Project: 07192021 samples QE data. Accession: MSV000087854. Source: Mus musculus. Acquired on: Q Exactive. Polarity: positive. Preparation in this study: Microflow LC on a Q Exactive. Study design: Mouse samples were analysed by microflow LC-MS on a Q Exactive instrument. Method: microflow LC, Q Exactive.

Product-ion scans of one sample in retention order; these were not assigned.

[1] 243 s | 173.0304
strong (>30%): 150.0145 132.0038 122.0195
medium (5-30%): 99.0034
weak (<5%): 173.0302 149.9408 109.1013 104.0089 97.0078 95.0856

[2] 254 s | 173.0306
strong (>30%): 150.0144 132.0038 122.0194
medium (5-30%): 99.0034
weak (<5%): 173.0303 149.9407 148.9772 109.1018 104.0088 97.0079 95.0860 80.9932

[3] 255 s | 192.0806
strong (>30%): 192.0809 169.0650 128.0194 119.0494
medium (5-30%): 168.9777 146.0298 140.9825 110.0089 100.0245
weak (<5%): 179.0606 174.9525 167.1109 151.0362 149.1869 132.0444 105.0333 105.0035 100.0761 91.0546 83.0232 66.9558

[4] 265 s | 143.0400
strong (>30%): 88.0233 79.0182
medium (5-30%): 120.0238 70.0130 56.9653
weak (<5%): 102.0132 97.0286 97.0078 61.0076

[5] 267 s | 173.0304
strong (>30%): 150.0144 132.0038 122.0194
medium (5-30%): 99.0034
weak (<5%): 173.0306 149.9407 109.1015 104.0087 97.0077 95.0854

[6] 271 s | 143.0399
strong (>30%): 88.0233 79.0182
medium (5-30%): 120.0238 70.0130 56.9654
weak (<5%): 97.0286 97.0078 61.0077

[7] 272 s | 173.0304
strong (>30%): 150.0145 132.0038 122.0195
medium (5-30%): 99.0035
weak (<5%): 173.0302 149.9407 109.1017 104.0088 97.0080 95.0859 67.0548

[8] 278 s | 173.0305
strong (>30%): 150.0145 132.0038 122.0194
medium (5-30%): 99.0034
weak (<5%): 173.0301 149.9406 104.0088 97.0077 95.0858

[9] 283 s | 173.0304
strong (>30%): 150.0144 132.0038 122.0194
medium (5-30%): 99.0034
weak (<5%): 173.0305 149.9409 138.0255 104.0084 97.0078 95.0858

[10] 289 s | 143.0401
strong (>30%): 88.0233 79.0182
medium (5-30%): 120.0238 70.0130 56.9654
weak (<5%): 102.0132 97.0286 97.0078 61.0076

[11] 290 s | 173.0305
strong (>30%): 150.0144 132.0038 122.0194
medium (5-30%): 99.0034
weak (<5%): 173.0301 149.9408 109.1014 104.0085 97.0077

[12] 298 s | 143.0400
strong (>30%): 88.0233 79.0181
medium (5-30%): 120.0238 70.0130 56.9654
weak (<5%): 97.0287 61.0076

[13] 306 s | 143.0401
strong (>30%): 88.0233 79.0181
medium (5-30%): 120.0237 70.0130 56.9653
weak (<5%): 102.0132 97.0286 97.0078 61.0076

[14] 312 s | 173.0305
strong (>30%): 150.0144 132.0038 122.0194
medium (5-30%): 99.0034
weak (<5%): 173.0304 149.9407 145.0356 109.1013 104.0090 97.0079 80.9931

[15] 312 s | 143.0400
strong (>30%): 88.0233 79.0182
medium (5-30%): 120.0238 70.0130 56.9654
weak (<5%): 97.0287 61.0077

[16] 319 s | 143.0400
strong (>30%): 88.0233 79.0181
medium (5-30%): 120.0238 70.0130 56.9654
weak (<5%): 97.0286 61.0077

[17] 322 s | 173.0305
strong (>30%): 150.0144 132.0038 122.0194
medium (5-30%): 99.0034
weak (<5%): 173.0306 149.9406 145.0354 109.1013 104.0086 97.0078

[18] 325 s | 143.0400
strong (>30%): 88.0233 79.0181
medium (5-30%): 120.0237 70.0130 56.9653
weak (<5%): 97.0286 61.0077

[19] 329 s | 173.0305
strong (>30%): 150.0144 132.0038 122.0194
medium (5-30%): 99.0034
weak (<5%): 173.0306 149.9407 130.1593 104.0086 97.0078

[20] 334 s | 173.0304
strong (>30%): 150.0145 132.0038 122.0194
medium (5-30%): 99.0035
weak (<5%): 173.0305 104.0087 97.0078

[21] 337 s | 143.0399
strong (>30%): 88.0233 79.0181
medium (5-30%): 70.0130 56.9654
weak (<5%): 120.0238 97.0286 61.0076

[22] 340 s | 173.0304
strong (>30%): 150.0145 132.0038 122.0194
medium (5-30%): 99.0034
weak (<5%): 173.0301 145.0355 104.0083 97.0079

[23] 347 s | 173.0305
strong (>30%): 150.0144 132.0038 122.0194
medium (5-30%): 99.0034
weak (<5%): 173.0303 149.9408 145.0351 104.0086 97.0080

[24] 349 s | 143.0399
strong (>30%): 88.0233 79.0182
medium (5-30%): 70.0130 56.9654
weak (<5%): 120.0237 97.0286 61.0076

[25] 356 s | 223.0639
strong (>30%): 199.9968 176.9808
medium (5-30%): 223.0638 194.9915 181.9864 158.9716 149.0235
weak (<5%): 205.1239 205.0858 181.0859 180.0619 177.0919 163.1111 149.0972 145.1014 140.9612 123.0805 121.1014 112.9672 107.0858 95.0857 93.0698

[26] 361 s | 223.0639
strong (>30%): 223.0640 199.9968 176.9808
medium (5-30%): 194.9917 181.9863 181.0862 158.9714 149.0234
weak (<5%): 218.0092 205.1227 205.0863 177.1285 177.0908 163.1122 163.0569 149.0966 140.9617 135.0807 123.0808 121.1015 112.9668 57.0705

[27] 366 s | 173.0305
strong (>30%): 150.0145 132.0038 122.0194
medium (5-30%): 99.0034
weak (<5%): 173.0303 145.0359 104.0083 97.0077

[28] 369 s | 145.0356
strong (>30%): 122.0195
medium (5-30%): 97.0078 90.0198 81.0146
weak (<5%): 145.0355 121.9664 104.0089 78.9973 72.0094 60.9582

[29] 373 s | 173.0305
strong (>30%): 150.0145 132.0038 122.0195
medium (5-30%): 99.0034
weak (<5%): 173.0304 145.0356 104.0086 97.0079

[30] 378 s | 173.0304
strong (>30%): 150.0144 132.0038 122.0194
medium (5-30%): 99.0034
weak (<5%): 173.0303 145.0355 104.0085 97.0077 80.9930

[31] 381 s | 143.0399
strong (>30%): 88.0233 79.0181
medium (5-30%): 70.0129 56.9653
weak (<5%): 120.0237 97.0285 61.0076

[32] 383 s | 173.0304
strong (>30%): 150.0144 132.0038 122.0194
medium (5-30%): 99.0034
weak (<5%): 173.0305 145.0354 104.0088 97.0079 80.9930

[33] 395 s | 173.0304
strong (>30%): 150.0145 132.0038 122.0195
medium (5-30%): 99.0034
weak (<5%): 173.0305 145.0357 104.0087 97.0078 80.9931

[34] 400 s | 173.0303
strong (>30%): 150.0144 132.0038 122.0194
medium (5-30%): 99.0034
weak (<5%): 173.0305 145.0353 104.0087 97.0079 80.9930

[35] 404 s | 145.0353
strong (>30%): 122.0194
medium (5-30%): 121.9664 97.0079 90.0198 81.0146
weak (<5%): 145.0353 104.0088 103.9557 78.9974 72.0093 60.9581

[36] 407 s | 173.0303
strong (>30%): 150.0143 132.0037 122.0194
medium (5-30%): 99.0033
weak (<5%): 173.0304 145.0356 104.0082 97.0079 80.9930

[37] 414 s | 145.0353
strong (>30%): 122.0194
medium (5-30%): 121.9663 97.0078 90.0198 81.0146
weak (<5%): 145.0353 104.0088 103.9558 100.1124 99.0251 78.9973 72.0094 60.9581

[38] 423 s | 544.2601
strong (>30%): 426.1859 408.1766
medium (5-30%): 462.2072 444.1973 440.1646 424.1701 390.1641
weak (<5%): 477.1674 406.1625 132.0819 76.0300

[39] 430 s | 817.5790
strong (>30%): 409.1628 373.2743 355.2636
medium (5-30%): 337.2522 319.2437 213.1640
weak (<5%): 542.2696 247.1683

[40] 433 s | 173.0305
strong (>30%): 150.0145 132.0038 122.0194
medium (5-30%): 99.0034
weak (<5%): 173.0303 145.0356 104.0084 97.0077 80.9932

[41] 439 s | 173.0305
strong (>30%): 150.0144 132.0038 122.0194
medium (5-30%): 99.0034
weak (<5%): 173.0307 145.0356 104.0085 97.0077 80.9931

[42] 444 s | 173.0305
strong (>30%): 150.0144 132.0038 122.0194
medium (5-30%): 99.0034
weak (<5%): 173.0303 145.0354 104.0084 97.0078

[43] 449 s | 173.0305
strong (>30%): 150.0145 132.0038 122.0194
medium (5-30%): 99.0034
weak (<5%): 173.0305 149.9404 145.0355 104.0086 97.0078 80.9930

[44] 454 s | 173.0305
strong (>30%): 150.0145 132.0038 122.0194
medium (5-30%): 99.0034
weak (<5%): 173.0303 145.0357 104.0087 97.0078

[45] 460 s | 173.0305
strong (>30%): 150.0145 132.0038 122.0195
medium (5-30%): 99.0035
weak (<5%): 173.0304 145.0354 104.0087 97.0078 80.9930

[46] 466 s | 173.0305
strong (>30%): 150.0144 132.0038 122.0194
medium (5-30%): 99.0034
weak (<5%): 173.0300 145.0352 104.0086 97.0079

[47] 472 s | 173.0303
strong (>30%): 150.0145 132.0038 122.0194
medium (5-30%): 99.0034
weak (<5%): 173.0306 145.0355 104.0086 97.0078 80.9930

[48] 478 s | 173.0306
strong (>30%): 150.0145 132.0038 122.0195
medium (5-30%): 99.0035
weak (<5%): 173.0304 145.0357 104.0087 97.0079

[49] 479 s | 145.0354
strong (>30%): 122.0194
medium (5-30%): 121.9663 100.1123 90.0198 81.0146
weak (<5%): 145.0356 104.0087 103.9557 99.0250 97.0079 78.9974 72.0094 62.9296 60.9583

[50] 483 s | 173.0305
strong (>30%): 150.0144 132.0037 122.0194
medium (5-30%): 99.0034
weak (<5%): 173.0304 145.0355 104.0085 97.0075

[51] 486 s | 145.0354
strong (>30%): 122.0194
medium (5-30%): 121.9663 97.0078 90.0198 81.0146
weak (<5%): 145.0354 104.0088 103.9556 100.1122 78.9973 72.0093 62.9296 60.9583

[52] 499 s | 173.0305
strong (>30%): 150.0145 132.0038 122.0194
medium (5-30%): 99.0034
weak (<5%): 173.0304 145.0354 104.0088 97.0081

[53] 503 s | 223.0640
strong (>30%): 199.9968 176.9809
medium (5-30%): 223.0638 194.9913 181.9861 158.9717 149.0241 140.9618 112.9668
weak (<5%): 207.0316 205.1928 178.9863 147.0801 138.0892 131.1041 109.1012 109.0938

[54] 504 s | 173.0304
strong (>30%): 150.0144 132.0038 122.0194
medium (5-30%): 99.0034
weak (<5%): 173.0302 145.0355 104.0086 97.0078

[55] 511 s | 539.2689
strong (>30%): 335.1533
medium (5-30%): 539.2703 353.1643 317.1442 297.1012 279.0909
weak (<5%): 483.2092 358.1712 121.9705 107.0319 91.0055 54.0687

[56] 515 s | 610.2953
strong (>30%): 306.1278
medium (5-30%): 366.1154 351.0885 348.1048 328.0623 306.0941 304.1125 282.0565 274.0264 250.0656 57.0704
weak (<5%): 429.8414 423.0251 407.1295 373.8978 304.0780 288.0808 151.8115 140.8207 139.8650

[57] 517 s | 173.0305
strong (>30%): 150.0144 132.0038 122.0194
medium (5-30%): 173.0305 99.0035
weak (<5%): 145.0355 104.0087 97.0078

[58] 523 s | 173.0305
strong (>30%): 150.0144 132.0038 122.0194
medium (5-30%): 99.0034
weak (<5%): 173.0302 145.0354 104.0086 97.0077

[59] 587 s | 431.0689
strong (>30%): 344.9770 91.0575 73.0472
medium (5-30%): 415.0382 114.0737
weak (<5%): 413.2907 399.0034 383.7010 367.9953 326.9662 285.2452 169.0264 167.0553 129.0540 109.1020 93.0368 81.0701 81.0005 79.0215 75.0264 61.0108 57.0704

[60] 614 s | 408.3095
strong (>30%): 266.1730 250.1782 221.1758 94.0265 81.0188
medium (5-30%): 236.1622 206.1525 192.1365 178.1206 164.1050 150.0891 136.0735 122.0579 108.0424
weak (<5%): 406.2944 363.2698 248.1630 220.1681 147.1172 95.0342 89.0602 57.0704

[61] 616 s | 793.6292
strong (>30%): 250.1783 221.1751 81.0188
medium (5-30%): 362.3044 266.1728 248.1618 236.1631 220.1679 206.1526 192.1356 178.1211 164.1047 150.0892 136.0735 122.0579 108.0422 94.0264
weak (<5%): 768.2818 627.3339 268.7741 222.1832 137.0810

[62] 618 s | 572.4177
strong (>30%): 225.0763
medium (5-30%): 490.3201 355.2110 243.0872 225.0980 207.0656 189.0546 179.0710 161.0602
weak (<5%): 177.9460 167.0863 165.9577 133.0651 71.0855

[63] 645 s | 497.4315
strong (>30%): 167.0858
medium (5-30%): 210.1125 67.0446 57.0707
